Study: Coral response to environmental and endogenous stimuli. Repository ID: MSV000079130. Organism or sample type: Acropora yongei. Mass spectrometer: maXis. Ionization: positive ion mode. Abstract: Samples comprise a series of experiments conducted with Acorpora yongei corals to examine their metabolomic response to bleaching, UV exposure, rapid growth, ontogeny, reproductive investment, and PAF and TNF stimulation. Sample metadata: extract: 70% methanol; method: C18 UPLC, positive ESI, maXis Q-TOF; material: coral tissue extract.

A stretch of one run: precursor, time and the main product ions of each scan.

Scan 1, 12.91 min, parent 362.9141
90.9807 | 48
123.1147 | 18
149.1175 | 9
158.9648 | 100
159.9643 | 15
163.2074 | 11
193.0824 | 19
226.9563 | 28
230.0599 | 58
231.0652 | 14
232.0608 | 34
233.0662 | 15
237.1092 | 25
240.0615 | 34
241.0541 | 21
242.0500 | 46
248.1756 | 16
265.7477 | 16
287.1458 | 15
294.1690 | 26
361.1508 | 18

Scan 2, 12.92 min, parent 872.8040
158.9658 | 25
226.9537 | 100
227.9583 | 12
294.9416 | 12
341.1562 | 11
347.1815 | 16
362.9305 | 56
373.2662 | 12
379.9127 | 12
430.9169 | 40
431.9183 | 13
463.8811 | 11
498.9011 | 17
540.8834 | 11
566.8717 | 17
566.9105 | 17
567.8893 | 14
567.9203 | 13
598.8395 | 15
605.9097 | 24
634.8783 | 22
669.8135 | 11
698.1625 | 13
702.8582 | 27
736.9419 | 14
804.8232 | 14
856.4612 | 11
870.6606 | 11

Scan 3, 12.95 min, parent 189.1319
80.0735 | 19
120.0774 | 12
134.0975 | 70
135.0937 | 14
135.9857 | 6
146.0950 | 17
147.0885 | 13
148.1112 | 27
149.1194 | 100
149.1926 | 5
159.0894 | 15
160.0975 | 17
160.1151 | 9
160.9094 | 7
173.1188 | 13
174.1228 | 16

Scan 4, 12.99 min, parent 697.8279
129.9976 | 18
133.9711 | 11
158.9632 | 48
197.0753 | 17
226.9483 | 100
227.9538 | 14
228.9570 | 15
242.9255 | 15
308.1884 | 18
314.9469 | 12
325.1505 | 10
352.0166 | 13
353.0890 | 14
362.9266 | 38
364.9213 | 13
404.9131 | 10
420.8888 | 29
422.9011 | 17
430.9022 | 12
488.8692 | 15
489.8862 | 12
498.8777 | 17
502.8757 | 18
514.9765 | 12
557.8618 | 12
566.8901 | 15
629.5428 | 17
662.8893 | 13

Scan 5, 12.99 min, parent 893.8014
158.9612 | 42
200.9511 | 14
226.9514 | 100
267.1135 | 19
270.9883 | 18
295.1509 | 16
336.9289 | 16
362.9306 | 26
380.9039 | 15
420.8817 | 15
430.9212 | 33
434.6579 | 17
472.9056 | 14
488.8956 | 15
498.9078 | 21
504.9815 | 18
556.8626 | 16
605.9401 | 14
608.9040 | 16
626.8394 | 17
668.8566 | 17
676.8529 | 18
760.7979 | 16
761.8387 | 15
762.7893 | 14
771.4321 | 17
828.7981 | 19
880.8612 | 29

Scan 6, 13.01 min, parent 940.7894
226.9541 | 100
226.9991 | 7
227.9656 | 10
294.9444 | 9
362.9270 | 12
430.9126 | 44
431.8930 | 7
431.9344 | 7
498.9000 | 8
499.9033 | 8
529.0473 | 9
530.8597 | 9
566.8974 | 7
584.8928 | 7
601.8646 | 7
605.8846 | 7
634.8798 | 14
635.8938 | 7
694.8319 | 8
749.8279 | 9
757.2631 | 8
804.3651 | 9
804.7715 | 7
804.8336 | 8
838.8636 | 8
839.8495 | 7
872.8227 | 9
938.7253 | 7

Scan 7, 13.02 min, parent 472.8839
90.9781 | 25
129.9882 | 28
130.0165 | 29
135.0064 | 21
158.9645 | 24
159.0091 | 25
174.9461 | 17
177.0159 | 30
197.9686 | 18
200.9501 | 100
201.9563 | 24
226.9502 | 21
227.9528 | 23
230.9319 | 16
245.0469 | 18
267.1247 | 22
267.9939 | 15
269.1321 | 7
282.1627 | 17
320.0408 | 8
343.0846 | 13
387.2359 | 16
426.2496 | 18
465.8329 | 11
470.4014 | 10
471.3385 | 25

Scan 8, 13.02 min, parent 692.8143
135.0058 | 7
136.1180 | 6
158.9652 | 7
200.9513 | 7
208.9592 | 6
216.9229 | 33
217.0508 | 8
218.9196 | 7
226.9508 | 100
242.9237 | 7
265.9593 | 13
267.9743 | 7
270.9694 | 8
286.9027 | 7
294.9425 | 7
336.1494 | 8
336.9243 | 17
352.8918 | 18
369.2892 | 7
404.9156 | 10
420.9126 | 9
425.2271 | 6
430.8225 | 7
430.9040 | 19
434.8968 | 6
530.8707 | 7
542.9173 | 8
570.8599 | 7

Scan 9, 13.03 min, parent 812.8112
150.1292 | 23
158.9631 | 49
226.9507 | 100
228.9580 | 32
310.9173 | 17
362.9210 | 46
363.9236 | 19
404.9160 | 31
405.9261 | 20
469.9198 | 33
472.8987 | 51
498.9033 | 18
515.8823 | 19
536.8524 | 15
537.9050 | 22
538.9175 | 17
540.8999 | 27
543.9399 | 20
557.8876 | 17
566.9027 | 28
582.8531 | 19
605.8994 | 26
608.8806 | 24
610.8612 | 15
634.8653 | 15
676.8674 | 15
787.8164 | 27
809.7916 | 16

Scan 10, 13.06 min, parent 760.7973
158.9618 | 57
200.9530 | 19
213.9709 | 15
216.9224 | 41
226.9494 | 100
227.9489 | 14
265.9589 | 15
284.8981 | 17
337.9218 | 14
352.8871 | 25
362.9222 | 35
362.9745 | 17
393.3104 | 14
404.9108 | 30
405.9250 | 14
420.8839 | 23
422.8860 | 22
430.9139 | 26
434.8966 | 17
472.9001 | 46
473.9200 | 15
488.8730 | 18
489.8742 | 14
566.9009 | 17
570.8801 | 16
625.0186 | 15
690.5244 | 17
694.3053 | 16

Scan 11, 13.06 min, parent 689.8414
158.9653 | 27
200.9551 | 14
216.9201 | 19
226.9527 | 100
270.9771 | 15
294.9416 | 22
329.1395 | 16
336.9209 | 16
352.8925 | 18
362.9298 | 37
376.2891 | 15
391.2751 | 12
404.9223 | 21
420.8844 | 32
430.9160 | 30
487.3974 | 13
488.8728 | 17
498.9079 | 15
499.8973 | 15
520.2798 | 13
540.9027 | 15
556.8593 | 15
565.0308 | 15
566.8772 | 16
634.8766 | 20
676.8668 | 14
676.9115 | 24
686.9468 | 14

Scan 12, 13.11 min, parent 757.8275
158.9656 | 39
200.9527 | 17
226.9505 | 100
270.9883 | 13
294.9429 | 15
335.9688 | 14
336.9277 | 13
336.9763 | 16
352.8931 | 19
362.9236 | 49
363.9183 | 19
363.9867 | 12
404.9049 | 19
420.8909 | 21
430.9108 | 29
432.9129 | 15
472.9009 | 15
483.9359 | 13
488.8662 | 31
489.8730 | 13
498.8964 | 35
546.8284 | 14
556.8818 | 20
608.8702 | 47
634.8793 | 20
676.8559 | 19
744.8568 | 52
755.4146 | 14

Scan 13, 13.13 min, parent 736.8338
90.9740 | 8
158.9635 | 27
226.9509 | 100
228.9550 | 5
229.8316 | 4
242.9249 | 8
270.9855 | 5
271.1264 | 4
294.9350 | 20
362.9271 | 39
377.1039 | 4
430.7054 | 4
430.9132 | 63
431.9149 | 13
432.9237 | 5
465.2001 | 4
498.8994 | 20
540.9028 | 5
566.8836 | 29
566.9670 | 5
567.8977 | 6
634.8759 | 21
635.8854 | 4
636.8756 | 5
687.4003 | 4
702.8615 | 8
703.8712 | 7
708.8430 | 4

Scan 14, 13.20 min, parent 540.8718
107.9667 | 8
108.9491 | 6
122.0371 | 9
132.9648 | 7
158.9663 | 14
174.9513 | 6
187.0299 | 4
200.9520 | 100
201.9562 | 6
202.9553 | 5
213.0380 | 5
224.0611 | 6
226.9511 | 48
242.9283 | 7
242.9950 | 9
266.9003 | 5
269.9325 | 7
292.8951 | 7
293.1284 | 9
313.0865 | 5
336.9243 | 12
363.9430 | 5
378.9082 | 5
424.8413 | 8
451.8168 | 4
467.2083 | 6
475.3608 | 5
538.7821 | 5

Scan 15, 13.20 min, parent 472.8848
90.9743 | 22
119.0373 | 20
129.9892 | 20
135.0046 | 18
158.9602 | 54
162.9429 | 15
174.9571 | 19
198.9554 | 27
200.9542 | 100
201.0043 | 11
201.9534 | 31
218.9637 | 24
220.9353 | 18
226.9487 | 36
236.9189 | 20
238.8988 | 14
242.9228 | 16
242.9431 | 26
242.9826 | 17
246.9446 | 26
269.0113 | 16
296.9810 | 13
306.8951 | 21
310.9246 | 12
323.2672 | 17
363.8025 | 15
378.9120 | 13
457.3030 | 16

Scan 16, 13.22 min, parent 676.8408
174.9408 | 11
200.9509 | 23
226.9500 | 56
294.9440 | 10
303.8938 | 10
308.8822 | 9
334.9427 | 9
336.9260 | 100
362.9290 | 27
363.9203 | 22
378.9034 | 12
384.9210 | 10
404.9185 | 79
405.9291 | 9
430.9095 | 22
430.9960 | 13
451.9100 | 9
456.3206 | 11
472.9043 | 62
473.8478 | 13
473.9085 | 9
498.9029 | 9
514.9016 | 9
540.8887 | 15
544.8972 | 9
566.8777 | 18
576.8356 | 9
582.8918 | 13

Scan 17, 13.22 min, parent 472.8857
146.9767 | 34
158.9634 | 76
172.0913 | 44
174.9514 | 35
175.9610 | 33
198.9274 | 22
200.9524 | 100
203.0693 | 40
204.0944 | 19
220.9353 | 24
226.9510 | 35
227.0771 | 13
236.9221 | 21
242.9424 | 25
247.9433 | 37
291.1658 | 33
292.9141 | 28
310.9282 | 13
338.9941 | 28
342.3699 | 11
394.8510 | 23
402.9155 | 30
448.6878 | 14
453.0191 | 18
471.3212 | 30
471.3515 | 11

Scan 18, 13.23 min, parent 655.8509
158.9635 | 37
200.9523 | 26
220.9501 | 15
226.9507 | 100
242.9244 | 17
288.9207 | 20
294.9465 | 19
295.1286 | 19
320.1476 | 15
336.9281 | 25
362.9250 | 41
382.9245 | 19
383.9572 | 18
398.8928 | 17
416.8845 | 15
424.8989 | 16
430.9105 | 24
450.8192 | 17
453.8804 | 19
456.8777 | 18
470.8504 | 16
498.9017 | 22
540.8904 | 20
588.1365 | 19
602.8636 | 17
606.8598 | 21
608.8838 | 21
649.2877 | 17

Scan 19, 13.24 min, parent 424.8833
90.9767 | 14
123.1190 | 4
181.0902 | 13
210.9258 | 10
220.9319 | 100
222.9291 | 12
226.9601 | 11
238.9486 | 11
262.9162 | 11
286.8960 | 7
288.9230 | 18
298.0967 | 12
317.8230 | 6
330.8577 | 13
350.8842 | 5
365.1894 | 8

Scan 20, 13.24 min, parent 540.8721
127.1146 | 14
158.9631 | 13
176.9576 | 13
200.9547 | 100
220.9348 | 11
226.9507 | 38
230.9198 | 10
236.9199 | 12
242.9278 | 20
246.9540 | 15
248.9408 | 10
262.8807 | 10
262.9130 | 11
272.9458 | 10
274.9320 | 11
279.9473 | 11
280.8938 | 11
288.9309 | 15
289.9073 | 14
294.9371 | 20
304.9073 | 11
310.9232 | 15
321.1240 | 11
360.8781 | 12
378.9243 | 11
386.8561 | 13
451.4912 | 11
539.2905 | 13

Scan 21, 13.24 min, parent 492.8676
158.9680 | 11
174.9509 | 11
176.9364 | 11
200.9507 | 23
214.8924 | 11
218.9284 | 14
220.9348 | 100
220.9649 | 13
221.9373 | 25
222.9269 | 17
226.9631 | 12
247.9496 | 10
261.9522 | 14
264.8883 | 10
282.9020 | 15
288.9246 | 93
300.9141 | 10
329.8811 | 14
336.9160 | 13
351.8990 | 11
371.1425 | 15
379.2066 | 14
390.9889 | 11
396.8346 | 10
415.8852 | 11
454.8805 | 12
456.8095 | 10
491.2957 | 14

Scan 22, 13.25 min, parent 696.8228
158.9623 | 21
174.9452 | 14
216.9218 | 12
220.9334 | 20
226.9514 | 77
242.9172 | 13
246.9509 | 11
262.9162 | 11
287.0207 | 11
288.9230 | 100
292.9275 | 12
306.8847 | 12
314.1791 | 11
355.9425 | 10
356.9068 | 19
420.9207 | 11
422.8788 | 11
424.8993 | 40
425.8914 | 11
430.9144 | 12
440.8853 | 13
444.8556 | 10
456.8989 | 11
460.8850 | 14
472.9059 | 11
482.8809 | 13
565.1365 | 11
576.8730 | 10

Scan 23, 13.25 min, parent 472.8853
107.9730 | 38
135.0012 | 26
158.9637 | 36
168.9313 | 23
172.9643 | 23
174.9619 | 27
200.9507 | 100
201.9563 | 27
220.9329 | 71
226.9521 | 48
243.9453 | 27
248.9502 | 26
282.9120 | 21
284.9408 | 11
289.9242 | 15
292.9002 | 22
317.1031 | 23
319.8770 | 17
326.8482 | 20
349.1566 | 35
351.0893 | 11
354.1275 | 9
359.1448 | 30
372.8353 | 39
374.2392 | 20
386.8561 | 22
408.1615 | 18
450.8445 | 28

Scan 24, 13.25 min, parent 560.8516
140.9620 | 11
158.9629 | 27
200.9542 | 19
218.9179 | 11
220.8850 | 9
220.9338 | 100
223.0911 | 12
224.9289 | 8
226.9544 | 36
243.1254 | 10
262.9207 | 11
280.9038 | 10
282.8945 | 9
287.8928 | 10
288.9221 | 74
289.8598 | 9
304.8932 | 9
310.9001 | 9
310.9317 | 11
336.9233 | 10
346.8882 | 9
356.8968 | 10
360.8629 | 11
392.8919 | 13
398.9002 | 10
414.8672 | 15
414.9158 | 11
490.8539 | 10

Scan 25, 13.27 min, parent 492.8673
158.9613 | 11
220.9355 | 100
221.9332 | 13
224.9228 | 11
226.9514 | 35
227.0829 | 18
238.9416 | 14
262.9303 | 17
266.9001 | 11
268.9426 | 13
282.9201 | 17
288.9191 | 72
289.3008 | 16
289.9264 | 14
290.9245 | 10
292.0866 | 12
292.8857 | 15
308.8820 | 17
310.8792 | 17
310.9139 | 15
314.8778 | 10
355.9385 | 15
356.8439 | 13
394.8546 | 14
418.8652 | 11
427.0591 | 13
456.8305 | 11
491.3255 | 9

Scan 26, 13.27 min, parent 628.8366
140.1408 | 14
158.9644 | 16
200.9523 | 14
220.9314 | 45
222.9453 | 10
226.9503 | 31
242.9298 | 11
248.9532 | 11
288.9214 | 100
289.1012 | 12
289.9225 | 12
290.9313 | 11
298.1309 | 11
329.9423 | 11
346.8843 | 12
354.8917 | 12
356.9087 | 11
367.2114 | 10
376.9117 | 11
379.8499 | 11
398.8986 | 10
399.9167 | 11
466.8941 | 12
468.9993 | 14
482.8880 | 14
502.8395 | 12
516.8368 | 10
518.8385 | 16

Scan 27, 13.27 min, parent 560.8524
158.9641 | 18
195.9436 | 15
220.9339 | 60
221.9375 | 27
222.8859 | 14
222.9453 | 13
224.9268 | 16
226.9478 | 17
238.9418 | 12
245.9042 | 11
264.2699 | 19
278.9159 | 12
285.9359 | 13
288.9205 | 100
289.9291 | 12
289.9816 | 18
290.9245 | 15
308.8889 | 13
338.8620 | 24
350.8930 | 19
371.0886 | 13
398.8588 | 17
398.8963 | 12
418.8815 | 13
432.8652 | 11
458.8575 | 12
483.8462 | 14
559.3367 | 12
